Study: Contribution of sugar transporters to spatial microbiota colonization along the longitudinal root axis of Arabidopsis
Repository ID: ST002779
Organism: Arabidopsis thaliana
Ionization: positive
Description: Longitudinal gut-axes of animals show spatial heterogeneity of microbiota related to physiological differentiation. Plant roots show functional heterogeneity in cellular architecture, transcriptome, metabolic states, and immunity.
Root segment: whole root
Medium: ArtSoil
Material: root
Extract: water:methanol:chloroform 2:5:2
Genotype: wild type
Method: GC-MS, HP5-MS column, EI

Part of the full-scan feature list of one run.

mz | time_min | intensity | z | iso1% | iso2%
228.116 | 14.31 | 8.1e4 | 1 | 21 | 6
129.062 | 14.31 | 5.3e4 | - | - | -
213.092 | 14.31 | 3.8e4 | 1 | 20 | 6
217.111 | 14.35 | 3.2e4 | - | - | -
157.038 | 14.37 | 3.7e4 | 1 | 13 | -
173.069 | 14.38 | 5.4e4 | 1 | 14 | 7
316.114 | 14.38 | 3.1e4 | 1 | 23 | 10
307.168 | 14.41 | 4.8e4 | 1 | 27 | 13
103.060 | 14.41 | 3.6e4 | 1 | 10 | 5
217.114 | 14.41 | 1.2e5 | 1 | 21 | 8
275.123 | 14.46 | 4.3e4 | 1 | 24 | -
205.114 | 14.46 | 3.9e4 | - | - | -
292.144 | 14.46 | 3.3e4 | 1 | 29 | 17
157.072 | 14.46 | 3.0e4 | - | - | -
247.125 | 14.46 | 2.8e4 | 1 | 23 | 10
217.114 | 14.47 | 9.0e4 | 1 | 21 | 21
73.050 | 14.47 | 6.9e5 | - | - | -
147.071 | 14.47 | 3.2e5 | 1 | 16 | -
188.102 | 14.47 | 9.1e4 | - | - | -
243.106 | 14.47 | 9.0e4 | 1 | 24 | 43
189.099 | 14.47 | 8.0e4 | - | - | -
316.144 | 14.47 | 6.9e4 | - | - | -
74.050 | 14.47 | 6.7e4 | - | - | -
261.137 | 14.47 | 6.2e4 | 1 | 26 | 12
259.126 | 14.47 | 6.2e4 | - | - | -
149.060 | 14.47 | 4.1e4 | - | - | -
146.087 | 14.47 | 4.0e4 | - | - | -
131.043 | 14.47 | 3.3e4 | - | - | -
130.056 | 14.47 | 3.2e4 | - | - | -
171.084 | 14.47 | 3.0e4 | - | - | -
173.074 | 14.47 | 2.8e4 | - | - | -
331.169 | 14.47 | 5.5e5 | 1 | 30 | 15
431.194 | 14.47 | 1.9e5 | 1 | 37 | 21
446.218 | 14.47 | 1.7e5 | 1 | 38 | 20
187.115 | 14.47 | 1.0e5 | - | - | -
201.096 | 14.47 | 6.1e4 | - | - | -
357.152 | 14.47 | 5.4e4 | 1 | 32 | 40
100.059 | 14.47 | 4.0e4 | - | - | -
100.025 | 14.47 | 3.9e4 | - | - | -
356.164 | 14.47 | 3.3e4 | - | - | -
330.160 | 14.47 | 3.0e4 | - | - | -
258.117 | 14.47 | 2.6e4 | - | - | -
307.168 | 14.49 | 3.6e4 | 1 | 27 | 15
518.259 | 14.51 | 9.3e4 | 1 | 50 | 27
428.205 | 14.51 | 5.0e4 | 1 | 39 | 24
191.098 | 14.56 | 6.2e4 | 1 | 17 | 8
204.107 | 14.58 | 1.9e5 | - | - | -
133.070 | 14.58 | 5.3e4 | - | - | -
305.152 | 14.62 | 2.5e4 | - | - | -
319.170 | 14.63 | 7.6e5 | 1 | 31 | 14
73.050 | 14.63 | 7.3e5 | 1 | 8 | -
147.071 | 14.63 | 5.4e5 | 1 | 15 | -
205.115 | 14.63 | 3.1e5 | 1 | 18 | 9
217.115 | 14.63 | 2.1e5 | 1 | 22 | 10
160.085 | 14.63 | 1.9e5 | 1 | 17 | 5
157.074 | 14.63 | 1.7e5 | 1 | 14 | 5
129.077 | 14.63 | 1.3e5 | - | - | -
117.041 | 14.63 | 8.6e4 | 1 | 10 | 7
149.060 | 14.63 | 7.0e4 | - | - | -
229.115 | 14.63 | 6.3e4 | 1 | 26 | 29
189.084 | 14.63 | 5.0e4 | 1 | 22 | -
103.061 | 14.63 | 4.4e4 | 1 | 11 | -
89.045 | 14.63 | 4.0e4 | 1 | 10 | -
291.136 | 14.63 | 2.6e4 | 1 | 33 | 19
105.076 | 14.63 | 2.6e4 | 1 | 11 | 5
217.108 | 14.71 | 3.1e4 | - | - | -
73.049 | 14.78 | 1.6e5 | - | - | -
157.073 | 14.78 | 2.8e4 | 1 | 15 | 7
319.168 | 14.78 | 1.2e5 | 1 | 30 | 14
205.113 | 14.78 | 4.8e4 | 1 | 19 | 9
217.113 | 14.78 | 3.4e4 | - | - | -
73.049 | 14.89 | 9.5e4 | - | - | -
217.114 | 14.89 | 3.9e4 | 1 | 23 | 9
205.114 | 14.89 | 2.9e4 | - | - | -
319.168 | 14.89 | 6.4e4 | 1 | 28 | 15
374.141 | 14.95 | 2.8e4 | 1 | 32 | 16
129.076 | 14.98 | 3.3e4 | - | - | -
103.060 | 14.98 | 2.9e4 | 1 | 11 | -
73.050 | 14.98 | 2.3e5 | 1 | 8 | -
217.113 | 14.98 | 8.7e4 | - | - | -
191.098 | 14.98 | 5.1e4 | 1 | 17 | 8
204.107 | 14.98 | 4.3e4 | - | - | -
218.120 | 14.98 | 3.9e4 | - | - | -
73.049 | 15.22 | 8.8e4 | - | - | -
191.098 | 15.22 | 6.8e4 | 1 | 18 | 7
217.114 | 15.22 | 3.0e4 | 1 | 26 | 11
204.107 | 15.22 | 1.1e5 | 1 | 20 | 9
73.050 | 15.43 | 2.3e5 | 1 | 8 | -
292.145 | 15.43 | 1.6e5 | 1 | 28 | 14
217.115 | 15.43 | 9.0e4 | 1 | 20 | 10
319.169 | 15.43 | 8.4e4 | 1 | 31 | 16
305.153 | 15.43 | 5.6e4 | 1 | 31 | 24
205.115 | 15.43 | 4.2e4 | 1 | 22 | 11
333.150 | 15.43 | 5.1e4 | 1 | 34 | 16
221.093 | 15.47 | 3.3e4 | 1 | 22 | 12
117.042 | 15.51 | 7.2e5 | 1 | 9 | 4
313.268 | 15.51 | 4.7e5 | 1 | 24 | 6
73.050 | 15.51 | 4.0e5 | 1 | 8 | -
75.029 | 15.51 | 3.7e5 | - | - | -
129.042 | 15.51 | 2.9e5 | 1 | 10 | -
131.055 | 15.51 | 6.7e4 | - | - | -
145.073 | 15.51 | 6.3e4 | 1 | 13 | -
331.278 | 15.51 | 4.3e4 | 1 | 24 | 8
328.292 | 15.51 | 4.2e4 | 1 | 28 | 8
132.064 | 15.51 | 4.2e4 | - | - | -
201.138 | 15.51 | 3.4e4 | 1 | 16 | -
143.058 | 15.51 | 2.8e4 | 1 | 15 | -
185.106 | 15.51 | 2.7e4 | 1 | 17 | -
76.030 | 15.51 | 2.6e4 | - | - | -
69.072 | 15.51 | 2.6e4 | - | - | -
361.181 | 15.52 | 8.6e4 | 1 | 31 | 15
217.114 | 15.52 | 5.5e4 | 1 | 24 | 10
189.093 | 15.82 | 4.9e4 | 1 | 19 | -
159.073 | 15.87 | 2.0e5 | 1 | 13 | -
243.103 | 15.87 | 1.7e5 | 1 | 20 | 6
129.062 | 15.87 | 5.8e4 | - | - | -
258.128 | 15.87 | 5.2e5 | 1 | 22 | 6
227.073 | 15.87 | 5.0e4 | 1 | 20 | -
361.179 | 15.93 | 3.1e4 | 1 | 32 | -
322.138 | 15.96 | 2.9e4 | - | - | -
319.168 | 15.98 | 4.2e4 | 1 | 31 | -
103.060 | 15.98 | 2.8e4 | - | - | -
205.113 | 15.98 | 4.3e4 | - | - | -
73.049 | 15.98 | 4.1e5 | 1 | 8 | -
217.115 | 15.98 | 2.8e5 | 1 | 22 | 9
147.071 | 15.98 | 2.0e5 | 1 | 14 | -
149.059 | 15.98 | 2.8e4 | - | - | -
189.082 | 15.98 | 2.6e4 | 1 | 20 | -
361.180 | 15.99 | 2.6e5 | 1 | 30 | 16
204.107 | 15.99 | 8.0e4 | - | - | -
169.074 | 15.99 | 6.0e4 | 1 | 14 | 7
271.127 | 15.99 | 4.7e4 | 1 | 23 | -
243.131 | 15.99 | 4.4e4 | 1 | 22 | -
129.074 | 15.99 | 3.5e4 | - | - | -
191.098 | 15.99 | 2.9e4 | 1 | 17 | 8
305.153 | 16.12 | 5.5e5 | 1 | 29 | 14
217.115 | 16.12 | 4.7e5 | 1 | 19 | 8
73.049 | 16.12 | 4.4e5 | 1 | 8 | -
318.160 | 16.12 | 3.3e5 | - | - | -
147.071 | 16.12 | 3.3e5 | 1 | 15 | -
191.098 | 16.12 | 2.5e5 | 1 | 15 | 7
319.164 | 16.12 | 1.3e5 | - | - | -
265.119 | 16.12 | 1.1e5 | 1 | 24 | 13
432.214 | 16.12 | 8.3e4 | - | - | -
204.106 | 16.12 | 7.9e4 | - | - | -
433.219 | 16.12 | 7.0e4 | 1 | 45 | 18
221.092 | 16.12 | 6.1e4 | 1 | 23 | 13
320.162 | 16.12 | 5.5e4 | - | - | -
133.052 | 16.12 | 4.4e4 | 1 | 16 | 9
149.059 | 16.12 | 4.2e4 | - | - | -
367.172 | 16.12 | 4.1e4 | 1 | 33 | 20
129.076 | 16.12 | 4.1e4 | - | - | -
507.243 | 16.12 | 3.2e4 | 1 | 47 | 29
291.136 | 16.12 | 3.1e4 | 1 | 31 | -
103.060 | 16.12 | 3.1e4 | 1 | 11 | -
393.188 | 16.12 | 2.6e4 | 1 | 37 | 21
355.082 | 16.14 | 4.4e4 | 1 | 34 | 21
232.123 | 16.14 | 2.7e4 | 1 | 20 | 6
73.049 | 16.29 | 9.6e4 | 1 | 9 | -
361.180 | 16.29 | 6.3e4 | 1 | 29 | 14
319.168 | 16.31 | 4.0e4 | 1 | 29 | 15
221.091 | 16.57 | 2.7e4 | 1 | 24 | 13
67.057 | 16.74 | 4.7e4 | - | - | -
81.072 | 16.74 | 4.5e4 | - | - | -
337.267 | 16.74 | 4.5e4 | 1 | 28 | -
95.088 | 16.74 | 2.9e4 | - | - | -
129.041 | 16.74 | 3.2e4 | 1 | 12 | 26
117.041 | 16.77 | 2.9e4 | 1 | 9 | -
79.052 | 16.79 | 5.2e4 | - | - | -
73.049 | 16.84 | 8.2e4 | 1 | 9 | -
333.150 | 16.84 | 6.6e4 | 1 | 33 | 15
117.041 | 16.93 | 3.7e5 | 1 | 9 | 4
341.300 | 16.93 | 2.3e5 | 1 | 25 | 7
75.029 | 16.93 | 1.9e5 | - | - | -
73.049 | 16.93 | 1.7e5 | 1 | 8 | -
129.041 | 16.93 | 1.4e5 | 1 | 11 | -
145.073 | 16.93 | 3.4e4 | 1 | 16 | -
356.323 | 16.93 | 3.2e4 | 1 | 30 | 8
299.081 | 16.97 | 9.7e4 | 1 | 22 | 12
342.161 | 16.97 | 7.9e4 | - | - | -
211.008 | 16.97 | 5.7e4 | 1 | 14 | 9
315.113 | 16.97 | 5.6e4 | 1 | 24 | -
227.040 | 16.97 | 5.5e4 | 1 | 16 | 9
587.213 | 16.97 | 3.5e4 | 1 | 45 | 30
343.164 | 16.97 | 3.4e4 | - | - | -
422.130 | 16.97 | 2.8e4 | 1 | 36 | 18
73.049 | 17.07 | 1.1e5 | 1 | 8 | -
333.149 | 17.07 | 7.7e4 | - | - | -
334.157 | 17.07 | 2.7e4 | - | - | -
253.109 | 17.16 | 3.5e4 | 1 | 22 | 7
429.104 | 17.17 | 5.0e4 | 1 | 43 | 29
355.083 | 17.17 | 4.3e4 | 1 | 35 | 21
221.092 | 17.58 | 2.6e4 | 1 | 23 | 13
315.113 | 17.71 | 3.4e4 | 1 | 26 | 13
387.156 | 17.80 | 1.2e5 | 1 | 32 | 19
73.049 | 17.80 | 1.2e5 | 1 | 8 | -
299.082 | 17.80 | 8.4e4 | 1 | 24 | 13
315.113 | 17.80 | 3.3e4 | 1 | 25 | 14
357.126 | 17.80 | 2.7e4 | 1 | 29 | 16
73.049 | 18.12 | 1.0e5 | 1 | 10 | -
429.104 | 18.12 | 6.2e4 | 1 | 42 | 28
281.061 | 18.12 | 6.0e4 | 1 | 29 | 18
355.083 | 18.12 | 5.2e4 | 1 | 35 | 24
221.092 | 18.12 | 4.1e4 | 1 | 23 | 13
503.125 | 18.12 | 3.3e4 | 1 | 54 | 39
217.114 | 18.12 | 2.6e4 | 1 | 23 | -
318.161 | 18.43 | 3.8e4 | 1 | 30 | 14
315.114 | 18.43 | 3.3e4 | 1 | 26 | 13
299.082 | 18.43 | 2.7e4 | 1 | 24 | 14
204.107 | 18.84 | 3.9e4 | 1 | 19 | 9
361.181 | 18.84 | 3.0e4 | 1 | 29 | 15
383.384 | 18.92 | 4.1e4 | 1 | 31 | 8
73.049 | 18.99 | 1.6e5 | 1 | 9 | -
217.115 | 18.99 | 8.4e4 | 1 | 23 | 10
361.181 | 18.99 | 8.2e4 | 1 | 29 | 15
172.121 | 18.99 | 4.6e4 | 1 | 14 | 5
207.040 | 19.01 | 3.5e4 | 1 | 21 | 16
355.083 | 19.01 | 1.3e5 | 1 | 34 | 23
281.061 | 19.01 | 9.1e4 | 1 | 28 | 18
221.092 | 19.01 | 7.2e4 | 1 | 23 | 12
429.104 | 19.01 | 7.1e4 | 1 | 42 | 29
503.125 | 19.01 | 3.9e4 | 1 | 52 | 37
341.031 | 19.01 | 3.3e4 | 1 | 31 | 25
117.040 | 19.47 | 3.1e4 | 1 | 9 | 6
361.186 | 19.84 | 8.2e6 | - | - | -
362.185 | 19.84 | 4.0e6 | - | - | -
73.050 | 19.84 | 4.0e6 | 1 | 9 | -
217.116 | 19.84 | 2.8e6 | 1 | 23 | 10
437.220 | 19.84 | 2.7e6 | 1 | 41 | 23
363.182 | 19.84 | 2.1e6 | 1 | 24 | 6
169.075 | 19.84 | 1.8e6 | 1 | 15 | 5
147.072 | 19.84 | 1.4e6 | 1 | 17 | -
271.129 | 19.84 | 1.4e6 | 1 | 25 | 11
243.132 | 19.84 | 9.2e5 | 1 | 22 | -
451.235 | 19.84 | 6.4e5 | 1 | 43 | 21
319.170 | 19.84 | 6.1e5 | 1 | 31 | 15
129.076 | 19.84 | 5.1e5 | - | - | -
191.099 | 19.84 | 4.9e5 | 1 | 17 | 8
103.061 | 19.84 | 3.7e5 | 1 | 9 | 4
331.169 | 19.84 | 3.6e5 | 1 | 32 | 20
129.041 | 19.84 | 3.4e5 | - | - | -
230.123 | 19.84 | 2.8e5 | - | - | -
257.112 | 19.84 | 2.8e5 | 1 | 21 | -
149.058 | 19.84 | 2.5e5 | - | - | -
75.037 | 19.84 | 2.4e5 | - | - | -
189.083 | 19.84 | 2.3e5 | 1 | 20 | -
204.107 | 19.84 | 2.2e5 | - | - | -
450.227 | 19.84 | 1.9e5 | - | - | -
245.120 | 19.84 | 1.8e5 | - | - | -
157.074 | 19.84 | 1.7e5 | 1 | 13 | 11
347.164 | 19.84 | 1.7e5 | 1 | 31 | 16
229.116 | 19.84 | 1.6e5 | - | - | -
117.041 | 19.84 | 1.5e5 | 1 | 10 | 8
205.112 | 19.84 | 1.5e5 | - | - | -
133.018 | 19.84 | 1.3e5 | 1 | 14 | -
143.058 | 19.84 | 1.3e5 | 1 | 12 | -
215.100 | 19.84 | 1.2e5 | 1 | 22 | -
155.081 | 19.84 | 1.2e5 | - | - | -
345.150 | 19.84 | 1.2e5 | 1 | 32 | -
133.050 | 19.84 | 1.1e5 | 1 | 14 | -
305.153 | 19.84 | 1.1e5 | - | - | -
231.117 | 19.84 | 1.1e5 | - | - | -
291.136 | 19.84 | 8.5e4 | - | - | -
259.122 | 19.84 | 7.6e4 | 1 | 21 | 11
435.203 | 19.84 | 7.6e4 | - | - | -
69.036 | 19.84 | 7.5e4 | 1 | 6 | -
81.036 | 19.84 | 7.5e4 | 1 | 8 | -
131.047 | 19.84 | 7.4e4 | - | - | -
203.096 | 19.84 | 7.3e4 | - | - | -
227.135 | 19.84 | 7.2e4 | - | - | -
183.057 | 19.84 | 6.4e4 | 1 | 15 | 24
130.071 | 19.84 | 5.8e4 | - | - | -
241.116 | 19.84 | 5.7e4 | - | - | -
293.150 | 19.84 | 5.6e4 | 1 | 25 | -
306.157 | 19.84 | 5.4e4 | - | - | -
109.033 | 19.84 | 5.1e4 | 1 | 7 | 37
317.155 | 19.84 | 4.8e4 | - | - | -
199.085 | 19.84 | 4.5e4 | 1 | 18 | -
441.217 | 19.84 | 4.4e4 | 1 | 28 | -
255.098 | 19.84 | 4.3e4 | - | - | -
247.123 | 19.84 | 4.2e4 | 1 | 22 | 9
246.120 | 19.84 | 4.2e4 | - | - | -
153.077 | 19.84 | 4.0e4 | - | - | -
436.206 | 19.84 | 4.0e4 | - | - | -
113.045 | 19.84 | 3.9e4 | - | - | -
303.170 | 19.84 | 3.9e4 | - | - | -
232.116 | 19.84 | 3.7e4 | - | - | -
139.062 | 19.84 | 3.5e4 | - | - | -
206.110 | 19.84 | 3.5e4 | - | - | -
101.044 | 19.84 | 3.5e4 | - | - | -
233.111 | 19.84 | 3.3e4 | 1 | 27 | 16
150.057 | 19.84 | 3.3e4 | - | - | -
181.074 | 19.84 | 3.2e4 | - | - | -
292.139 | 19.84 | 3.0e4 | - | - | -
151.041 | 19.84 | 3.0e4 | 1 | 13 | -
141.075 | 19.84 | 2.8e4 | - | - | -
464.240 | 19.84 | 2.8e4 | - | - | -
163.093 | 19.84 | 2.8e4 | 1 | 18 | -
307.157 | 19.84 | 2.7e4 | 1 | 31 | 12
463.234 | 19.84 | 2.7e4 | - | - | -
127.061 | 19.84 | 2.7e4 | - | - | -
374.188 | 19.84 | 2.6e4 | - | - | -
221.094 | 19.84 | 2.1e5 | 1 | 23 | 13
89.045 | 19.84 | 4.8e4 | 1 | 9 | -
355.083 | 19.85 | 2.0e5 | 1 | 34 | 22
429.105 | 19.85 | 1.7e5 | 1 | 44 | 28
281.062 | 19.85 | 1.3e5 | 1 | 28 | 17
207.042 | 19.85 | 8.0e4 | - | - | -
341.031 | 19.85 | 4.9e4 | 1 | 34 | 25
503.125 | 19.85 | 4.3e4 | 1 | 49 | 35
295.117 | 19.85 | 3.5e4 | - | - | -
361.182 | 20.46 | 9.6e4 | 1 | 30 | 15
191.099 | 20.47 | 3.4e4 | 1 | 19 | 10
361.182 | 20.55 | 3.1e4 | 1 | 32 | 16
204.107 | 20.55 | 3.1e4 | 1 | 22 | 9
221.093 | 20.63 | 8.6e4 | 1 | 25 | 13
355.083 | 20.63 | 1.3e5 | 1 | 34 | 23
429.105 | 20.63 | 1.2e5 | 1 | 42 | 28
281.062 | 20.63 | 1.1e5 | 1 | 26 | 16
73.049 | 20.63 | 1.1e5 | 1 | 9 | -
503.127 | 20.63 | 4.9e4 | 1 | 49 | 38
341.031 | 20.63 | 4.0e4 | 1 | 33 | 22
295.114 | 20.63 | 2.6e4 | 1 | 29 | 18
503.126 | 20.63 | 4.7e4 | 1 | 50 | 39
361.181 | 21.07 | 3.1e4 | 1 | 32 | 21
217.113 | 21.07 | 3.1e4 | 1 | 23 | 10
355.083 | 21.36 | 1.0e5 | 1 | 35 | 23
281.061 | 21.36 | 8.9e4 | 1 | 28 | 18
429.104 | 21.36 | 8.2e4 | 1 | 42 | 27
221.092 | 21.36 | 7.0e4 | 1 | 22 | 13
503.125 | 21.36 | 3.6e4 | 1 | 49 | 36
341.031 | 21.36 | 3.5e4 | 1 | 34 | 23
204.107 | 21.50 | 1.5e5 | 1 | 19 | 9
73.049 | 21.51 | 1.1e5 | 1 | 8 | -
217.115 | 21.51 | 6.3e4 | - | - | -
191.098 | 21.51 | 4.1e4 | 1 | 17 | 9
73.050 | 21.84 | 1.3e5 | 1 | 8 | -
324.170 | 21.84 | 8.7e4 | 1 | 28 | 11
361.182 | 21.84 | 7.1e4 | 1 | 30 | 15
217.107 | 21.84 | 4.6e4 | 1 | 23 | 12
204.108 | 21.89 | 2.9e5 | 1 | 18 | 8
217.114 | 21.89 | 4.7e4 | 1 | 24 | 10
191.099 | 21.89 | 4.4e4 | 1 | 20 | 10
281.062 | 22.04 | 7.9e4 | 1 | 27 | 17
355.084 | 22.04 | 7.7e4 | 1 | 34 | 23
429.105 | 22.04 | 6.7e4 | 1 | 41 | 30
221.093 | 22.04 | 5.4e4 | 1 | 22 | 13
503.126 | 22.04 | 2.6e4 | 1 | 48 | 35
361.182 | 22.07 | 2.3e5 | 1 | 31 | 14
73.049 | 22.07 | 1.5e5 | 1 | 8 | -
217.112 | 22.07 | 4.9e4 | - | - | -
169.074 | 22.07 | 3.5e4 | 1 | 16 | 5
271.128 | 22.07 | 2.8e4 | 1 | 22 | 11
429.104 | 22.75 | 4.1e4 | 1 | 46 | 32
221.092 | 22.75 | 3.4e4 | 1 | 23 | 15
355.083 | 22.75 | 4.8e4 | 1 | 36 | 25
382.373 | 23.16 | 7.1e4 | 1 | 30 | 5
129.077 | 23.16 | 4.8e4 | 1 | 16 | -
472.426 | 23.16 | 3.7e4 | 1 | 39 | 11
367.349 | 23.16 | 2.7e4 | 1 | 31 | 5
343.348 | 23.16 | 4.9e4 | 1 | 26 | -
258.126 | 23.19 | 2.5e4 | 1 | 24 | 6
83.088 | 23.35 | 1.4e5 | 1 | 7 | -
394.373 | 23.35 | 1.2e5 | 1 | 32 | 5
73.049 | 23.35 | 1.0e5 | 1 | 9 | -
129.077 | 23.35 | 8.7e4 | 1 | 16 | -
255.219 | 23.35 | 8.3e4 | 1 | 21 | -
81.072 | 23.35 | 6.5e4 | 1 | 9 | -
69.072 | 23.35 | 4.6e4 | 1 | 7 | -
133.105 | 23.35 | 4.4e4 | 1 | 17 | -
105.073 | 23.35 | 4.4e4 | 1 | 15 | -
145.106 | 23.35 | 4.4e4 | - | - | -
119.089 | 23.35 | 4.2e4 | - | - | -
79.053 | 23.35 | 4.2e4 | - | - | -
379.348 | 23.35 | 4.0e4 | 1 | 31 | 5
95.088 | 23.35 | 3.3e4 | - | - | -
107.089 | 23.35 | 3.3e4 | 1 | 15 | -
253.203 | 23.35 | 3.2e4 | - | - | -
355.346 | 23.35 | 2.9e4 | 1 | 26 | 6
131.089 | 23.35 | 2.8e4 | - | - | -
351.316 | 23.35 | 2.8e4 | - | - | -
484.426 | 23.36 | 1.1e5 | 1 | 40 | 11
159.122 | 23.36 | 4.6e4 | - | - | -
147.118 | 23.36 | 4.1e4 | 1 | 15 | -
91.057 | 23.36 | 3.8e4 | - | - | -
93.072 | 23.36 | 3.1e4 | - | - | -
213.170 | 23.36 | 2.8e4 | - | - | -
355.081 | 23.55 | 3.4e4 | 1 | 34 | 23
429.102 | 23.55 | 2.9e4 | 1 | 41 | 28
357.361 | 23.74 | 1.8e5 | 1 | 26 | 3
486.438 | 23.74 | 1.4e5 | 1 | 38 | 11
145.105 | 23.74 | 7.6e4 | - | - | -
95.088 | 23.74 | 7.5e4 | 1 | 10 | -
121.104 | 23.74 | 7.0e4 | 1 | 16 | -
105.072 | 23.74 | 6.7e4 | - | - | -
119.088 | 23.74 | 6.4e4 | - | - | -
107.088 | 23.74 | 6.2e4 | - | - | -
356.352 | 23.74 | 5.4e4 | - | - | -
147.118 | 23.74 | 4.8e4 | - | - | -
93.072 | 23.74 | 4.4e4 | - | - | -
